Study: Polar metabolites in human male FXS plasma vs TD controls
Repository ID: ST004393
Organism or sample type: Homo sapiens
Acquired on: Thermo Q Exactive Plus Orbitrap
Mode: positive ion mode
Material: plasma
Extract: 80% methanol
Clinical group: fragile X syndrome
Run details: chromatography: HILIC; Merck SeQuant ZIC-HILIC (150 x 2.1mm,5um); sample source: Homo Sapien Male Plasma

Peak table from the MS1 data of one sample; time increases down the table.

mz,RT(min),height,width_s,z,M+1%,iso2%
267.058,6.18,2.6e5,11,-,-,-
190.050,6.18,8.3e4,40,-,-,-
223.107,6.18,7.4e4,9,-,-,-
295.129,6.18,6.3e4,10,-,-,-
183.160,6.18,6.1e4,20,-,-,-
452.880,6.18,5.7e4,14,-,-,-
263.123,6.18,5.5e4,10,-,-,-
400.244,6.20,5.1e4,16,-,-,-
204.134,6.22,3.2e5,17,-,-,-
128.954,6.22,1.6e5,30,-,-,-
195.088,6.22,9.4e4,39,-,-,-
170.065,6.22,7.8e4,17,-,-,-
157.170,6.22,7.6e4,10,-,-,-
178.072,6.22,7.4e4,20,-,-,-
138.091,6.22,7.4e4,11,-,-,-
248.169,6.22,6.8e4,29,-,-,-
182.048,6.25,1.9e5,14,-,-,-
74.024,6.25,1.7e5,13,-,-,-
142.097,6.27,2.2e5,76,-,-,-
183.079,6.27,1.1e5,61,-,-,-
261.144,6.27,9.0e4,33,-,-,-
158.165,6.27,7.5e4,56,-,-,-
257.113,6.27,6.7e4,24,-,-,-
259.190,6.27,6.1e4,9,-,-,-
177.095,6.27,5.9e4,34,-,-,-
186.160,6.27,5.8e4,13,-,-,-
368.424,6.27,5.8e4,9,-,-,-
445.164,6.27,5.7e4,17,-,-,-
253.175,6.27,4.5e4,14,-,-,-
187.108,6.30,2.3e5,47,-,-,-
129.066,6.30,1.4e5,59,-,-,-
195.121,6.30,1.4e5,53,-,-,-
168.113,6.30,1.3e5,71,-,-,-
247.106,6.30,1.0e5,69,-,-,-
203.052,6.30,9.4e4,16,-,-,-
126.091,6.30,8.9e4,21,-,-,-
316.175,6.30,7.5e4,26,-,-,-
217.118,6.30,7.4e4,27,-,-,-
204.179,6.30,7.1e4,29,-,-,-
242.284,6.30,5.2e4,11,-,-,-
196.108,6.32,7.6e4,14,-,-,-
137.107,6.32,7.1e4,36,-,-,-
167.093,6.32,6.8e4,39,-,-,-
186.076,6.32,5.8e4,26,-,-,-
139.098,6.32,4.7e4,16,-,-,-
219.134,6.34,3.9e5,17,-,-,-
178.107,6.34,2.2e5,14,-,-,-
183.113,6.34,1.3e5,74,-,-,-
204.087,6.34,1.1e5,70,-,-,-
160.901,6.34,7.4e4,16,-,-,-
130.134,6.34,7.2e4,29,-,-,-
206.116,6.34,6.4e4,14,-,-,-
182.084,6.34,6.1e4,16,-,-,-
135.092,6.34,5.5e4,21,-,-,-
119.060,6.34,5.2e4,14,-,-,-
249.144,6.37,3.7e5,20,-,-,-
127.050,6.37,3.6e5,14,-,-,-
171.090,6.37,1.7e5,14,-,-,-
170.100,6.37,1.5e5,14,-,-,-
107.061,6.37,1.4e5,76,-,-,-
170.098,6.37,1.2e5,11,-,-,-
215.102,6.37,1.0e5,40,-,-,-
168.077,6.37,9.1e4,50,-,-,-
170.117,6.37,8.8e4,26,-,-,-
163.144,6.37,7.8e4,17,-,-,-
200.139,6.37,5.8e4,16,-,-,-
144.927,6.37,5.3e4,9,-,-,-
192.074,6.39,3.9e5,16,-,-,-
257.074,6.39,1.8e5,14,-,-,-
207.123,6.39,9.4e4,44,-,-,-
304.175,6.39,8.7e4,24,-,-,-
239.248,6.39,7.4e4,44,-,-,-
82.066,6.39,6.8e4,40,-,-,-
786.599,6.39,6.7e4,57,-,-,-
118.083,6.42,2.6e5,16,-,-,-
238.086,6.42,1.3e5,17,-,-,-
234.123,6.42,9.8e4,19,-,-,-
161.071,6.42,7.4e4,37,-,-,-
301.110,6.42,7.4e4,9,-,-,-
216.123,6.42,7.4e4,40,-,-,-
496.339,6.42,6.7e4,20,-,-,-
292.186,6.42,6.5e4,10,-,-,-
89.072,6.42,6.1e4,24,-,-,-
136.097,6.42,5.8e4,14,-,-,-
76.095,6.44,4.5e5,13,-,-,-
109.076,6.44,4.4e5,37,-,-,-
162.050,6.44,4.3e5,14,-,-,-
97.076,6.44,4.2e5,259,-,-,-
314.138,6.44,1.3e5,9,-,-,-
118.099,6.44,1.3e5,23,-,-,-
298.161,6.44,1.2e5,10,-,-,-
224.112,6.44,8.7e4,44,-,-,-
118.095,6.44,7.9e4,16,-,-,-
452.880,6.44,7.9e4,14,-,-,-
273.121,6.44,7.0e4,13,-,-,-
343.063,6.44,6.5e4,11,-,-,-
118.127,6.44,6.4e4,17,-,-,-
189.113,6.44,6.1e4,17,-,-,-
336.120,6.44,5.8e4,7,-,-,-
255.243,6.44,5.5e4,13,-,-,-
